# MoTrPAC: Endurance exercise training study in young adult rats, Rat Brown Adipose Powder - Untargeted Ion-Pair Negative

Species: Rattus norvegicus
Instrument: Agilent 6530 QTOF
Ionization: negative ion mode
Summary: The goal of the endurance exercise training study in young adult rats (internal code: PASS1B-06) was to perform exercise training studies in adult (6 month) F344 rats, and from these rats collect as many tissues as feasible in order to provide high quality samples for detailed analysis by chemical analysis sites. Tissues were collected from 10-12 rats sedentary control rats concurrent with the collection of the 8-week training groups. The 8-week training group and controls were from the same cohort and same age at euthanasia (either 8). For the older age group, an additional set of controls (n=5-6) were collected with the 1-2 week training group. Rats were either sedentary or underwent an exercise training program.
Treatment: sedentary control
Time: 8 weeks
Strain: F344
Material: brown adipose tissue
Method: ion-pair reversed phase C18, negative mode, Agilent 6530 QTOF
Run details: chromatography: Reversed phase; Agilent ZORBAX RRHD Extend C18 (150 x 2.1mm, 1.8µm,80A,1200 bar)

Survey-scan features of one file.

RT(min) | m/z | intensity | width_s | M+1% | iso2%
13.52 | 489.009 | 2.8e3 | 10 | - | -
13.52 | 879.064 | 2.5e3 | 20 | - | -
13.52 | 449.006 | 2.3e3 | 16 | - | -
13.53 | 721.040 | 5.5e3 | 41 | 59 | 100
13.53 | 705.035 | 5.5e3 | 48 | 59 | -
13.53 | 657.035 | 5.5e3 | 45 | - | -
13.53 | 697.036 | 5.2e3 | 47 | 60 | 94
13.53 | 791.043 | 4.9e3 | 45 | - | -
13.53 | 781.044 | 4.5e3 | 46 | - | -
13.53 | 807.047 | 4.1e3 | 49 | - | -
13.53 | 585.023 | 3.9e3 | 28 | - | -
13.53 | 847.059 | 3.3e3 | 32 | - | -
13.53 | 676.041 | 3.2e3 | 29 | - | -
13.53 | 531.014 | 3.1e3 | 24 | - | -
13.53 | 668.044 | 2.5e3 | 20 | - | -
13.53 | 814.056 | 2.4e3 | 11 | - | -
13.53 | 875.062 | 2.4e3 | 23 | - | -
13.53 | 457.005 | 2.2e3 | 12 | - | -
13.55 | 683.033 | 6.6e3 | 42 | 46 | -
13.55 | 737.040 | 5.9e3 | 48 | 57 | 86
13.55 | 665.035 | 5.9e3 | 31 | 47 | -
13.55 | 719.035 | 5.8e3 | 45 | - | -
13.55 | 729.038 | 5.7e3 | 45 | 54 | 87
13.55 | 743.039 | 5.6e3 | 44 | 59 | 105
13.55 | 673.028 | 5.4e3 | 35 | - | -
13.55 | 725.036 | 5.4e3 | 47 | - | -
13.55 | 527.298 | 5.3e3 | 4 | - | -
13.55 | 763.038 | 4.8e3 | 49 | - | -
13.55 | 464.302 | 4.7e3 | 5 | - | -
13.55 | 635.018 | 4.5e3 | 7 | - | -
13.55 | 712.046 | 3.3e3 | 33 | - | -
13.55 | 644.037 | 3.2e3 | 30 | - | -
13.55 | 736.048 | 3.1e3 | 22 | - | -
13.55 | 724.051 | 3.0e3 | 31 | - | -
13.55 | 596.031 | 3.0e3 | 50 | - | -
13.55 | 770.045 | 3.0e3 | 14 | - | -
13.55 | 820.058 | 2.9e3 | 30 | - | -
13.55 | 826.039 | 2.8e3 | 43 | - | -
13.55 | 564.026 | 2.7e3 | 17 | - | -
13.55 | 844.063 | 2.2e3 | 42 | - | -
13.57 | 715.037 | 6.9e3 | 37 | 43 | -
13.57 | 727.033 | 6.1e3 | 51 | - | -
13.57 | 677.034 | 5.7e3 | 45 | - | -
13.57 | 747.041 | 5.6e3 | 41 | - | -
13.57 | 637.021 | 5.6e3 | 45 | - | -
13.57 | 771.043 | 5.1e3 | 43 | - | -
13.57 | 615.029 | 5.0e3 | 54 | - | -
13.57 | 755.048 | 4.9e3 | 21 | 59 | 107
13.57 | 775.045 | 4.9e3 | 34 | - | -
13.57 | 811.052 | 4.3e3 | 41 | - | -
13.57 | 835.050 | 3.7e3 | 42 | - | -
13.57 | 553.012 | 3.5e3 | 23 | 46 | -
13.57 | 603.018 | 3.4e3 | 16 | - | -
13.57 | 664.032 | 3.3e3 | 50 | - | -
13.57 | 513.007 | 2.9e3 | 10 | - | -
13.57 | 594.033 | 2.8e3 | 35 | - | -
13.57 | 794.052 | 2.5e3 | 23 | - | -
13.57 | 481.004 | 2.5e3 | 17 | - | -
13.57 | 416.277 | 2.3e3 | 5 | - | -
13.57 | 454.999 | 2.1e3 | 16 | - | -
13.57 | 899.061 | 2.0e3 | 24 | - | -
13.57 | 487.007 | 2.0e3 | 9 | - | -
13.58 | 651.028 | 6.3e3 | 43 | - | -
13.58 | 619.026 | 5.9e3 | 49 | - | -
13.58 | 693.034 | 5.7e3 | 42 | - | -
13.58 | 659.033 | 5.1e3 | 57 | 66 | -
13.58 | 872.034 | 5.0e3 | 5 | - | -
13.58 | 649.026 | 4.8e3 | 60 | 64 | -
13.58 | 703.038 | 4.6e3 | 27 | - | -
13.58 | 779.047 | 4.6e3 | 45 | - | -
13.58 | 537.010 | 3.6e3 | 19 | - | -
13.58 | 1126.956 | 3.2e3 | 4 | - | -
13.58 | 700.039 | 3.0e3 | 31 | - | -
13.58 | 507.010 | 3.0e3 | 21 | - | -
13.58 | 509.010 | 2.9e3 | 15 | - | -
13.58 | 674.042 | 2.9e3 | 46 | - | -
13.58 | 606.028 | 2.8e3 | 18 | - | -
13.58 | 768.051 | 2.7e3 | 47 | - | -
13.58 | 437.002 | 2.4e3 | 19 | - | -
13.58 | 907.069 | 2.3e3 | 15 | - | -
13.60 | 702.061 | 9.4e3 | 6 | - | -
13.60 | 617.088 | 9.1e3 | 4 | - | -
13.60 | 701.031 | 6.6e3 | 40 | - | -
13.60 | 695.032 | 6.1e3 | 50 | 54 | -
13.60 | 765.041 | 5.3e3 | 45 | - | -
13.60 | 665.027 | 5.1e3 | 20 | - | -
13.60 | 685.031 | 4.7e3 | 34 | - | -
13.60 | 805.046 | 4.5e3 | 48 | 63 | -
13.60 | 821.048 | 4.3e3 | 42 | - | -
13.60 | 957.003 | 3.9e3 | 5 | - | -
13.60 | 1041.977 | 3.6e3 | 4 | - | -
13.60 | 513.012 | 2.6e3 | 17 | - | -
13.60 | 624.028 | 2.6e3 | 21 | - | -
13.60 | 525.008 | 2.5e3 | 13 | - | -
13.60 | 891.064 | 2.4e3 | 18 | - | -
13.60 | 802.060 | 2.3e3 | 11 | - | -
13.60 | 877.072 | 2.3e3 | 9 | 70 | -
13.60 | 870.064 | 2.1e3 | 43 | - | -
13.60 | 828.044 | 2.1e3 | 40 | - | -
13.62 | 733.037 | 6.4e3 | 40 | 49 | -
